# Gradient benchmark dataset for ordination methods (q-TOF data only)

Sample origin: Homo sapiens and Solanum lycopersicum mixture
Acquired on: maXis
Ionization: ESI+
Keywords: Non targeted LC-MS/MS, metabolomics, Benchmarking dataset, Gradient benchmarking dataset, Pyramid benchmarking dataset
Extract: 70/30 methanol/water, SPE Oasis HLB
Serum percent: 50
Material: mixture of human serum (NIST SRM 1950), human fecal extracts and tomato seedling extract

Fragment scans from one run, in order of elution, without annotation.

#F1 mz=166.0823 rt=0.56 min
weak: 91.053; 93.069; 118.060; 119.068; 149.103; 150.056. medium: 104.056; 121.081. strong: 103.052; 120.079.

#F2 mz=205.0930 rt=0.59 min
weak: 188.071. medium: 91.052; 115.054; 117.056; 119.068; 130.065; 132.078; 159.091; 170.058. strong: 118.063; 142.063; 143.071; 144.080; 146.059.

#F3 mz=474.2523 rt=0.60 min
weak: 236.128; 293.187; 457.226. medium: 123.045; 165.052; 223.117. strong: 222.112.

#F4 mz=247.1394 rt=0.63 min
weak: 115.058; 117.058; 132.083; 189.071. medium: 142.064; 143.072; 147.062; 170.060; 188.070. strong: 118.064; 144.080; 146.059.

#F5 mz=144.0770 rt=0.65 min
weak: 89.037; 90.046; 104.046; 118.068; 128.056; 129.058. medium: 91.051; 103.054; 127.053; 142.062. strong: 115.053; 116.058; 117.057; 144.077.

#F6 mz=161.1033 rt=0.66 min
weak: 103.053; 104.055; 116.057; 127.052; 128.056; 142.063; 155.057; 156.064. medium: 91.053; 115.052; 117.064; 145.084. strong: 143.072; 144.079.

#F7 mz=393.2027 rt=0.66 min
weak: 120.035; 125.959; 136.077; 139.043; 149.020; 153.018; 163.036; 179.038; 185.094; 311.942; 331.947; 337.207. medium: 223.061. strong: 393.208.

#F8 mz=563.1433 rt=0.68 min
medium: 167.036; 171.043; 227.067; 285.074; 291.086. strong: 107.048; 139.037; 147.043; 189.055; 231.065; 255.064; 273.075; 275.051; 287.055.

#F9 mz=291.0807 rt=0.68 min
weak: 137.020; 143.051; 144.082; 151.036; 202.106; 207.065. medium: 119.048; 161.055; 165.051; 179.070; 189.054. strong: 123.043; 139.037; 147.043.

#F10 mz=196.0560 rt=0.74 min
weak: 80.048; 81.053; 111.073; 124.042; 137.034; 139.067. medium: 107.049; 109.046; 110.075; 123.043. strong: 108.043; 136.038; 138.064; 178.051.

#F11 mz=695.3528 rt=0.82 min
weak: 123.039; 275.196; 294.195; 457.230; 471.039; 531.317. medium: 223.118. strong: 222.111; 293.188.

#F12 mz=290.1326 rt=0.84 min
weak: 91.052; 106.037; 122.093; 150.091; 169.106; 272.127. medium: 119.048; 290.136. strong: 105.032; 168.100.

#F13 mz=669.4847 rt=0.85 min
weak: 355.199; 477.986; 582.026; 624.042; 659.968. medium: 539.995; 602.019; 623.023. strong: 622.029.

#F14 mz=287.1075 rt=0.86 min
weak: 91.053; 119.048; 122.096; 198.066; 200.083; 244.108; 272.129. medium: 150.091; 172.087; 173.106; 216.076; 243.085. strong: 105.032; 168.101.

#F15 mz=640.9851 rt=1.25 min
weak: 293.185; 337.204; 339.215; 456.004; 539.983; 562.010; 582.014; 619.952; 637.969; 639.343. medium: 222.111; 541.996; 603.017. strong: 602.025.

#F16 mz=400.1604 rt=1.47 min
weak: 245.939; 247.121; 270.916; 339.217; 395.967. medium: 113.962; 222.109; 247.931; 331.953; 333.949; 373.964. strong: 115.959; 133.969; 221.109.

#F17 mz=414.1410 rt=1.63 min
weak: 172.101; 248.128; 269.078. medium: 222.113; 247.124; 366.182. strong: 221.107.

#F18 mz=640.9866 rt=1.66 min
weak: 299.999; 337.208; 393.968; 471.529; 518.004; 622.031; 637.967. medium: 455.983; 542.001; 562.005; 582.009; 601.951; 603.023. strong: 602.024.

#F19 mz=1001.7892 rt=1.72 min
weak: 181.059; 181.095; 201.122; 226.082; 226.121; 238.064; 297.105; 421.879; 622.039; 996.209. medium: 133.059; 223.106; 244.092. strong: 136.075.

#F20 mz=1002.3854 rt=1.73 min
weak: 101.064; 119.051; 133.060; 136.046; 147.046; 227.067; 998.182. medium: 84.043; 91.052; 120.063; 181.062; 202.084; 244.092. strong: 136.073.

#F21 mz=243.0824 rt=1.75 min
weak: 103.052; 130.063; 155.051; 171.072; 199.065; 200.081. medium: 145.073; 157.065; 170.070; 173.090; 217.082. strong: 172.086; 198.066; 216.076.

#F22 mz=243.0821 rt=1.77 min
weak: 103.053; 146.079; 157.065; 182.069; 199.068; 217.080. medium: 130.063; 145.075; 170.071; 173.089; 200.081. strong: 172.085; 198.065; 216.077.

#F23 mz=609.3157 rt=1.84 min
weak: 107.048; 110.070; 123.041; 165.046; 187.141; 213.102; 339.221; 343.207; 371.197; 581.328. medium: 223.119; 293.188; 427.271. strong: 222.112.

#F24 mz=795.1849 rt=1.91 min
medium: 213.083; 264.141; 310.142; 350.144; 351.154; 372.177; 382.178; 443.200; 464.217; 492.218; 711.926; 729.941. strong: 110.069; 263.138.

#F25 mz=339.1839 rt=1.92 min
weak: 120.050; 123.040; 124.074; 126.091; 136.053; 137.080; 174.996; 176.077; 231.079. medium: 165.076. strong: 136.075; 164.070.

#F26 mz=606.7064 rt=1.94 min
medium: 120.079; 136.074; 209.098; 339.217; 357.226. strong: 110.069; 115.084; 155.080; 213.085; 263.138; 287.152; 304.174; 324.138; 492.223.

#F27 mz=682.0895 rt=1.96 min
weak: 266.146; 409.205; 464.214. medium: 110.069; 127.086; 156.081; 213.089; 254.151; 310.139; 350.142; 367.162; 602.034. strong: 155.081; 263.139.

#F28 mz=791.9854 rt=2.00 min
weak: 155.081; 212.100; 281.088; 283.140; 602.036; 655.283. medium: 213.087; 264.140; 310.137; 311.136; 464.205; 729.936. strong: 110.069; 263.138.

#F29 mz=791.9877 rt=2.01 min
weak: 155.082; 350.144; 400.194; 443.203; 464.217; 492.223; 527.739; 577.273; 655.288. medium: 264.139; 310.141; 311.136. strong: 110.070; 263.139.

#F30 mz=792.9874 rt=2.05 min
weak: 155.080; 283.139; 443.198; 634.296. medium: 213.086; 264.139; 310.136; 311.137; 350.144; 464.214; 492.218; 729.931. strong: 110.071; 263.138.

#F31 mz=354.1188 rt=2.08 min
weak: 209.030; 212.054; 222.111; 251.057; 255.074; 280.102. medium: 211.039; 247.123; 254.082; 279.094. strong: 210.037; 221.105; 253.078.

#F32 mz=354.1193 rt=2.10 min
weak: 209.029; 212.036; 222.110; 247.123; 255.077. medium: 211.038; 254.083; 279.096. strong: 210.037; 221.106; 253.079.

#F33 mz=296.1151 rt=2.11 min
weak: 111.078; 123.077; 177.088; 209.031; 212.032; 228.064; 247.125; 254.082. medium: 211.038; 221.108; 227.065; 253.081; 279.095. strong: 210.038.

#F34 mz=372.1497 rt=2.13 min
weak: 133.074; 148.086; 149.054; 177.084. strong: 148.049; 176.081.

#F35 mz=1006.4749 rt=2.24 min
medium: 155.082; 264.142; 310.137; 409.218; 418.213; 464.213; 549.308; 563.282; 808.870; 809.382. strong: 110.069; 263.139; 367.236; 395.226.

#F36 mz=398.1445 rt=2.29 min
weak: 115.959; 172.095; 222.112; 247.123; 255.077; 280.102. medium: 210.037; 254.083. strong: 221.106; 253.079; 279.094.

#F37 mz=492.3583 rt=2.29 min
weak: 476.363. medium: 128.069; 475.360. strong: 474.356.

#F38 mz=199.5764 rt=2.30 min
medium: 84.061; 113.105; 135.950; 140.047; 159.023; 178.048; 182.019; 184.028; 185.019. strong: 139.054; 177.056; 183.025; 187.020; 196.077.

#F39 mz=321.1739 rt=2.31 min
weak: 83.083; 134.096; 137.082; 261.159; 275.173. medium: 109.084; 126.091; 151.096; 178.086; 196.094. strong: 108.079; 136.075; 150.091; 168.103.

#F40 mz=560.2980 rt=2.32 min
medium: 179.126; 223.088; 228.036; 255.040. strong: 133.085; 177.111; 221.131; 229.047; 283.168; 423.078; 557.293; 557.793; 558.295; 558.375.

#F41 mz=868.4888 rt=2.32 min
medium: 114.090; 137.060; 207.062; 301.097; 339.224; 343.170; 359.119; 377.133; 394.653; 414.346; 593.018; 711.952; 866.439. strong: 866.489.

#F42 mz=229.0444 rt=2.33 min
weak: 127.052; 155.058; 168.055; 173.057; 186.061; 200.047. medium: 129.067; 131.047; 139.053; 158.066; 184.050. strong: 128.060; 157.064; 185.058.

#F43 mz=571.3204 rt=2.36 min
weak: 134.090; 146.092; 175.092; 229.049; 277.100; 305.152; 393.207; 437.228; 481.266. medium: 89.057; 221.137; 287.145. strong: 133.084; 177.111.

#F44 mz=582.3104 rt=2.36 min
weak: 188.109; 256.217; 357.146; 475.990. medium: 89.058; 177.112; 337.204; 435.206; 558.020; 579.321; 579.818. strong: 133.084; 579.407; 580.420.

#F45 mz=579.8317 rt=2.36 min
medium: 89.057; 126.127; 161.131; 177.111; 178.115; 221.137; 256.213; 273.222; 435.276; 436.279; 561.403. strong: 133.085; 255.208; 560.393.

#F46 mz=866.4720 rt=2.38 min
strong: 147.068; 253.196.

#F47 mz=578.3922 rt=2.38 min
weak: 147.115; 173.130. medium: 114.088; 124.111; 161.131; 177.112; 256.214; 273.221; 435.275; 561.392; 576.385. strong: 133.085; 255.211; 560.391.

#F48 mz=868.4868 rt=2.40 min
strong: 866.488.

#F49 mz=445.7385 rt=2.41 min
weak: 98.095; 380.327; 400.354. strong: 398.341; 399.345.

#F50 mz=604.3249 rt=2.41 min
medium: 89.056; 102.063; 237.026; 312.001; 319.193; 321.205; 337.205; 440.357. strong: 133.085; 177.112; 221.141; 339.217; 398.343; 399.348.

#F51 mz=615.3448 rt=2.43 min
weak: 178.109; 287.141; 335.169; 347.170; 375.197; 435.224; 523.263; 595.329. medium: 89.058; 131.070; 144.074; 221.136. strong: 133.085; 177.111.

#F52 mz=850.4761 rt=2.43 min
strong: 850.494.

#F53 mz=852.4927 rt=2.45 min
strong: 850.494.

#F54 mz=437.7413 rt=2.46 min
medium: 189.041; 365.145; 437.745. strong: 89.060; 133.085; 174.072; 177.112; 207.053; 233.066; 240.113; 251.080; 277.094; 321.121; 398.338.

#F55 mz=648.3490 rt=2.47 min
weak: 131.069; 134.088; 166.089; 188.100; 199.125. medium: 89.057; 144.076; 221.137; 283.175; 645.354; 645.849; 646.355. strong: 133.084; 177.109.

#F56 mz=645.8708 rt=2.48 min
weak: 102.066; 113.058; 144.077; 146.087; 151.073; 178.114; 188.104; 239.149; 283.169. medium: 89.058; 117.090; 221.140. strong: 133.084; 177.111.

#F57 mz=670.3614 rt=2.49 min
medium: 89.057; 134.089; 178.114; 283.175; 622.027; 668.372. strong: 133.084; 144.075; 166.088; 177.112; 188.103; 221.137; 667.366; 667.865.

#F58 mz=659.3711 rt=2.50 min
weak: 134.085; 166.089; 175.093; 178.115; 199.091; 222.139; 309.192; 507.281; 523.277. medium: 89.059; 221.139; 283.173. strong: 133.084; 177.110.

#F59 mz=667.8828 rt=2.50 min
weak: 131.068; 175.092; 199.090; 239.150; 265.158; 481.263. medium: 89.057; 144.078; 166.089; 188.103; 221.137. strong: 133.085; 177.110; 622.029.

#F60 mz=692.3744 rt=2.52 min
medium: 89.059; 188.100; 232.129; 602.021; 690.383. strong: 133.084; 144.076; 166.090; 177.111; 221.138; 689.382; 689.885.

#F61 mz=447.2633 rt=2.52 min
weak: 87.044; 131.083; 179.128; 202.103; 249.113; 255.209; 324.145. medium: 89.056; 102.066; 161.129; 177.113; 431.329. strong: 133.085; 430.330.

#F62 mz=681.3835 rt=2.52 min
weak: 147.040; 166.089; 178.114; 179.068; 199.095; 623.213. medium: 89.059; 144.075; 207.064; 221.138; 222.082. strong: 133.084; 177.111; 221.080.

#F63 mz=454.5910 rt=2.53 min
weak: 131.064; 221.137; 375.201. medium: 89.058; 102.068; 124.079; 134.088; 199.080; 277.097; 349.183; 393.212; 437.234. strong: 133.085; 177.112.

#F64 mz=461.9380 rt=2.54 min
weak: 87.041; 115.076; 134.088; 175.098; 283.176. medium: 117.090; 131.067; 178.111; 203.069; 221.138; 288.160. strong: 89.058; 133.085; 177.112.

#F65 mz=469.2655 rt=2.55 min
weak: 134.087; 199.090; 305.155. medium: 87.042; 221.135; 251.081; 277.097; 287.142; 349.182; 393.209. strong: 89.059; 133.085; 177.111; 437.234.

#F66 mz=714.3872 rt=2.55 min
weak: 144.077; 166.089; 179.070; 208.068; 221.137; 711.896; 712.297; 712.400. medium: 133.084; 177.112; 207.064; 252.094; 711.389. strong: 251.091.

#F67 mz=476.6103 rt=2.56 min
weak: 115.071; 134.088; 175.098; 178.111; 233.071; 251.079; 277.095; 283.175. medium: 87.042; 102.065; 221.138. strong: 89.057; 133.084; 177.111.

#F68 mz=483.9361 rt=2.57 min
weak: 233.067. medium: 89.057; 102.066; 134.086; 144.076; 221.137; 243.119; 277.094; 349.183; 393.209; 437.237. strong: 133.085; 177.111; 481.264.

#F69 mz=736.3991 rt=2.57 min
medium: 178.111; 210.116; 221.139; 232.129; 265.162; 283.172. strong: 133.085; 144.075; 166.089; 177.112; 188.102; 733.405; 733.910; 734.410.

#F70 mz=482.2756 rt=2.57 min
weak: 199.094; 207.054; 287.147; 305.155; 375.194; 391.194. medium: 89.058; 221.139; 277.096; 349.182; 393.205; 437.233. strong: 133.084; 177.111.

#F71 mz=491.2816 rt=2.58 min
weak: 131.068; 134.089; 144.074; 196.086; 233.068; 251.080; 283.171; 481.263. medium: 87.042; 102.065; 221.138. strong: 89.057; 133.084; 177.111.

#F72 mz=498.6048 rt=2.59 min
medium: 89.058; 102.067; 124.079; 144.077; 199.092; 221.138; 305.155; 349.183; 393.207; 437.236; 481.262; 498.604. strong: 133.084; 177.111.

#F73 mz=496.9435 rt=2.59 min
weak: 124.079; 144.077; 251.080; 277.094; 305.156. medium: 102.066; 221.136; 349.183; 393.208; 437.236; 481.261. strong: 89.059; 133.085; 177.111.

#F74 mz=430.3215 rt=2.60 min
weak: 105.071; 109.061; 131.090; 189.166; 215.177. medium: 100.078; 129.073; 133.095; 140.104; 156.099; 161.133. strong: 128.069; 255.210; 273.218.

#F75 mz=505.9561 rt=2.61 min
weak: 87.043; 124.080; 131.069; 134.090; 196.085; 207.056; 239.150; 277.098; 331.172. medium: 102.066; 221.138. strong: 89.057; 133.084; 177.110.

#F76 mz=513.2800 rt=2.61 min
medium: 102.066; 124.078; 144.077; 146.092; 221.138; 349.183; 393.209; 437.234; 481.264; 511.279; 513.283. strong: 89.058; 133.085; 177.111.

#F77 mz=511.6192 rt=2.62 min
weak: 131.069; 134.088; 277.095. medium: 89.058; 102.065; 124.078; 144.076; 221.139; 349.181; 393.209; 437.234; 481.261. strong: 133.085; 177.111.

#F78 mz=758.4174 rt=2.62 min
weak: 87.044; 117.088; 124.075; 159.099; 175.093; 188.099. medium: 89.057; 102.068; 131.068; 221.139; 283.175. strong: 133.084; 177.111; 758.427.

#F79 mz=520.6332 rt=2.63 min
weak: 87.042; 102.066; 115.074; 124.079; 131.069; 134.087; 144.075; 152.058; 178.116; 239.147. medium: 89.058; 221.136. strong: 133.085; 177.112.

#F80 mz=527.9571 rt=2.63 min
medium: 89.058; 102.067; 146.092; 221.139; 349.182; 393.211; 437.237; 481.262; 525.285; 525.952; 526.285; 527.958. strong: 133.085; 177.112.

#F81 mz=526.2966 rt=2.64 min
weak: 166.089; 283.175. medium: 89.058; 102.067; 124.081; 144.075; 146.094; 221.137; 349.182; 393.208; 437.237; 481.260. strong: 133.084; 177.111.

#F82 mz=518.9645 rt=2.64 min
weak: 87.043; 113.060; 117.089; 134.089; 159.102; 174.069; 239.150; 251.077; 283.174. medium: 102.066; 221.138. strong: 89.057; 133.085; 177.111.

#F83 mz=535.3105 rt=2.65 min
weak: 80.053; 87.042; 113.059; 124.080; 134.088; 144.076; 175.095; 348.975. medium: 102.066; 221.137; 302.988. strong: 89.058; 133.084; 177.111.

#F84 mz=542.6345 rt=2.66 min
medium: 89.057; 102.067; 124.079; 144.075; 166.088; 221.137; 349.181; 481.259; 525.286; 540.629; 540.956. strong: 133.084; 177.111; 542.634.

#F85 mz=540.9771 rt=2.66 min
weak: 166.090; 188.103. medium: 89.058; 102.066; 124.079; 144.076; 221.137; 349.182; 393.207; 437.237; 481.260; 525.289. strong: 133.084; 177.111.

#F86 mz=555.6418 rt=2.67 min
medium: 89.059; 124.079; 188.103; 210.116; 221.139; 251.079; 437.237; 481.262; 525.286. strong: 133.085; 144.077; 166.090; 177.111; 555.637.

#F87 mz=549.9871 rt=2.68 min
weak: 87.042; 111.073; 113.057; 124.080; 131.069; 134.088; 144.074; 166.089; 437.236. medium: 102.067; 221.138. strong: 89.058; 133.084; 177.111.

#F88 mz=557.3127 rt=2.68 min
medium: 89.058; 102.067; 124.079; 144.075; 146.092; 221.138; 349.184; 393.208; 437.235; 525.286; 555.636. strong: 133.085; 177.111; 557.307.

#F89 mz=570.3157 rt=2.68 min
medium: 89.059; 160.045; 182.060; 188.102; 196.085; 210.118; 221.136; 251.079; 283.173. strong: 133.085; 144.076; 166.089; 177.111; 570.312.

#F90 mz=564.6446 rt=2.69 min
weak: 124.079; 131.067; 134.089; 146.095; 166.089; 283.175; 525.284. medium: 102.066; 144.078; 188.101; 221.138. strong: 89.058; 133.085; 177.111.

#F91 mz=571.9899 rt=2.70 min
medium: 102.066; 124.079; 144.076; 146.093; 221.137; 437.234; 481.259; 569.316; 569.978; 570.308. strong: 89.058; 133.084; 177.111; 571.984.
